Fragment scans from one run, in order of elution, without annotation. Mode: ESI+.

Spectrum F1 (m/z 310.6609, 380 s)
# Very strong [over 60%]
123.0487 266.0359
# Strong [25 to 60%]
248.0273 238.0421
# Medium [5 to 25%]
240.0575 220.0324 222.0475 284.0470 202.0224 159.1223 230.0161 204.0384 267.0399 186.0267 145.1052 277.1836 124.0529 249.1873

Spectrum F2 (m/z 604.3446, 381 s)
# Very strong [over 60%]
214.0513
# Strong [25 to 60%]
413.2680
# Medium [5 to 25%]
215.0541 192.0698 414.2705 355.2641 431.2794
# Weak [up to 5%]
146.0634 174.0588 266.0394 356.2695 193.0733 421.0743

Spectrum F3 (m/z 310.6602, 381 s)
# Very strong [over 60%]
266.0370 123.0481
# Strong [25 to 60%]
238.0427 248.0259 220.0324 240.0579
# Medium [5 to 25%]
222.0475 230.0166 202.0219 284.0479 267.0405 204.0373 133.1065 161.1367 145.1062 159.1217 199.1516 186.0267

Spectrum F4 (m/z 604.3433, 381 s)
# Very strong [over 60%]
214.0512
# Strong [25 to 60%]
413.2687
# Medium [5 to 25%]
215.0544 414.2715 192.0699 355.2659
# Weak [up to 5%]
431.2799 356.2675 146.0650 174.0586 193.0720

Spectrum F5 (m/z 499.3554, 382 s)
# Very strong [over 60%]
497.3229
# Medium [5 to 25%]
497.8032 333.2425 461.2928 184.0786 479.3156
# Weak [up to 5%]
461.7964 334.2477 496.3101 131.0741 275.2011 147.1233 481.3347 195.0100 137.0667 123.0481 337.2788 126.0253

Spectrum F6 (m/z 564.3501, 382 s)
# Very strong [over 60%]
355.2643 146.0641 192.0689
# Strong [25 to 60%]
356.2674 174.0611
# Medium [5 to 25%]
561.3583 561.3187 147.0692 562.3446 193.0718 245.1560 185.1375 132.1063 213.1697 175.0607 357.2715 337.2576 159.1233

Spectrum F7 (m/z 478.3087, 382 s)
# Very strong [over 60%]
149.1004 337.2764
# Strong [25 to 60%]
306.2822 189.1312
# Medium [5 to 25%]
184.0789 475.2976 475.3220 338.2819 175.1156 475.7925 307.2838 203.1450 150.1037 147.1223 149.1357 151.0799 95.0904 145.1039

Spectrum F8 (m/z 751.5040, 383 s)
# Very strong [over 60%]
679.4612
# Strong [25 to 60%]
680.4656 131.0748
# Medium [5 to 25%]
681.4678 132.0783

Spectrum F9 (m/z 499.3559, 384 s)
# Very strong [over 60%]
497.3162
# Medium [5 to 25%]
497.8075 461.2936 240.1011 333.2430 479.3044 496.3096 461.7895 184.0786
# Weak [up to 5%]
131.0768 149.1011 337.2147 317.2400 135.1209 462.2692 481.3262 126.0267 275.2035

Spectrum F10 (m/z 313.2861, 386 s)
# Very strong [over 60%]
95.0900 109.1059 121.1057
# Strong [25 to 60%]
133.1057 93.0745 81.0755 149.1371 135.1216 107.0897 147.1198 119.0905 123.1218 83.0915 105.0749 97.1067 161.1365 163.1511
# Medium [5 to 25%]
79.0599

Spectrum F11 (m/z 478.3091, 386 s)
# Very strong [over 60%]
337.2767
# Medium [5 to 25%]
338.2806 184.0766 306.2814 104.1118 95.0909 307.2862 109.1058
# Weak [up to 5%]
263.2416 125.0044 81.0748 93.0749 149.0999 173.0248 98.9890 123.1213 135.1210 133.1058

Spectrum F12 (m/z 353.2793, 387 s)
# Very strong [over 60%]
179.0381
# Medium [5 to 25%]
197.0479 180.0414 351.2514
# Weak [up to 5%]
135.1212 159.1195 121.0324 163.0810 261.1915 91.0591 125.0270 151.0426 185.1134 213.1684 107.0527 150.0614 119.0927 138.0695

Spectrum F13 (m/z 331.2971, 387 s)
# Very strong [over 60%]
95.0907 109.1059 121.1056 133.1050 81.0756 149.1366
# Strong [25 to 60%]
83.0911 135.1210 263.2394 107.0901 97.1062 163.1526 147.1219 161.1361 123.1213 245.2288 93.0751 119.0907

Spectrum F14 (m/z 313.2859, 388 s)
# Very strong [over 60%]
95.0903
# Strong [25 to 60%]
109.1061 81.0756 107.0901 147.1222 121.1057 119.0901 133.1046 83.0915 93.0753 135.1212 97.1065 161.1367 149.1369 105.0739 123.1206 97.0698 69.0758

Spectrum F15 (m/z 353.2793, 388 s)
# Very strong [over 60%]
179.0374
# Medium [5 to 25%]
180.0418 197.0481
# Weak [up to 5%]
351.2508 257.0853

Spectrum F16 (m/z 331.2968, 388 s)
# Very strong [over 60%]
95.0906 109.1062 121.1056
# Strong [25 to 60%]
263.2411 81.0753 135.1216 147.1215 83.0912 133.1055 149.1367 97.1057 107.0904 163.1523 123.1222 245.2305 161.1370 93.0745 119.0896

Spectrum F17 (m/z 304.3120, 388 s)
# Very strong [over 60%]
212.2412 91.0594
# Medium [5 to 25%]
213.2447 92.0624

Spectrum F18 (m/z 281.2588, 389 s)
# Very strong [over 60%]
184.0776
# Strong [25 to 60%]
104.1120 198.9715 136.9356 125.0041 154.9469
# Medium [5 to 25%]
216.9828 86.1014 112.9950 180.9616 228.9829 190.9677 131.0067 172.9570 95.0900 162.9517 149.0192 81.0759

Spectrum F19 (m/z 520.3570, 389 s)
# Very strong [over 60%]
184.0773
# Medium [5 to 25%]
104.1119 125.0044 185.0805
# Weak [up to 5%]
86.1020 502.3311 337.2766 258.1136

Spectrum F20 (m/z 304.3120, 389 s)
# Very strong [over 60%]
212.2411 91.0594
# Medium [5 to 25%]
213.2446 92.0631
# Weak [up to 5%]
284.2966 135.1212 214.2474

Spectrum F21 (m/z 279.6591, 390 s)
# Very strong [over 60%]
184.0776
# Strong [25 to 60%]
104.1121 198.9715 125.0044
# Medium [5 to 25%]
216.9813 180.9621 112.9954 154.9455 136.9356 131.0059 172.9559 149.0193 86.1018 228.9820 162.9511 95.0911 190.9676 81.0759

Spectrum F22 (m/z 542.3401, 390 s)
# Very strong [over 60%]
483.2496
# Strong [25 to 60%]
104.1118 484.2547
# Medium [5 to 25%]
184.0774 146.9863 337.2773 86.1012 502.3301 166.0903
# Weak [up to 5%]
485.2578 473.1991 338.2798 337.2084 105.1155 339.2732 120.0856 240.1026 539.3136

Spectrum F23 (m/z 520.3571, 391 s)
# Very strong [over 60%]
184.0773
# Medium [5 to 25%]
104.1120 125.0043 185.0803 86.1018
# Weak [up to 5%]
502.3310 337.2766 258.1132

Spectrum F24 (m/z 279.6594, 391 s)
# Very strong [over 60%]
184.0769 104.1122
# Strong [25 to 60%]
180.9626 125.0040 136.9348 154.9467 216.9818
# Medium [5 to 25%]
198.9712 86.1025 112.9966 172.9565 228.9815 131.0068 190.9681 149.0169 210.9722 162.9507 118.9243

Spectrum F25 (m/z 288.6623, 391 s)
# Very strong [over 60%]
233.0844
# Strong [25 to 60%]
184.0783
# Medium [5 to 25%]
104.1129 234.0894 256.0096 125.0039 214.9431 119.0916 140.9877 131.0046 86.1000 209.0797 258.0064
# Weak [up to 5%]
224.0011 169.0187 143.0044 181.0285 95.0901

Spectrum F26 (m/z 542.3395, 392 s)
# Very strong [over 60%]
483.2508
# Strong [25 to 60%]
104.1120 184.0776 146.9856 484.2545
# Medium [5 to 25%]
421.1222 337.2747 123.0487 166.0902 347.2949 86.1022 504.3484 147.0481 365.3091
# Weak [up to 5%]
321.2580 240.1045 339.2713 338.2769

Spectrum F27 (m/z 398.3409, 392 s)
# Very strong [over 60%]
85.0345
# Medium [5 to 25%]
396.3520 144.1060 339.2541 121.1061 95.0891 135.1213 145.1053 104.1097 109.1078 81.0758 133.1081 107.0909 102.0942
# Weak [up to 5%]
159.1221 379.3254 83.0899 147.1200

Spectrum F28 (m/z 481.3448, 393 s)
# Very strong [over 60%]
397.2725
# Strong [25 to 60%]
184.0771 463.2831 479.2795 149.0972 104.1125 398.2760 479.3157 337.2722 411.3247
# Medium [5 to 25%]
464.2853 123.1219 338.2764 121.1058 125.0055 213.1665 189.1681 159.1196

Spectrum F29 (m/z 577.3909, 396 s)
# Very strong [over 60%]
383.3334 141.0230
# Strong [25 to 60%]
384.3366 257.1916 401.3469
# Medium [5 to 25%]
271.2079 109.0693 97.0690 402.3469 365.3218 159.0343 258.1976 149.0997 229.1614 109.1064 366.3271 123.0855 133.1050

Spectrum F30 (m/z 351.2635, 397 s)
# Very strong [over 60%]
349.2372
# Medium [5 to 25%]
325.2098 343.2172 150.0608 95.0907 81.0765 179.0381
# Weak [up to 5%]
166.0535 295.1595 333.1808 311.1939 197.0613 293.1401 121.0331

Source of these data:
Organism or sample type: Mus musculus
Mass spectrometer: impact
Health: Chagas disease (infected)
Extract: 50% methanol
Method: LC-MS C18 positive ESI, maXis Impact
Material: feces
Infection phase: post
Time: day 28 post-infection
Latitude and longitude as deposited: 32.84 N, 117.26 W
Treatment: Trypanosoma cruzi infection (CL+Luc)
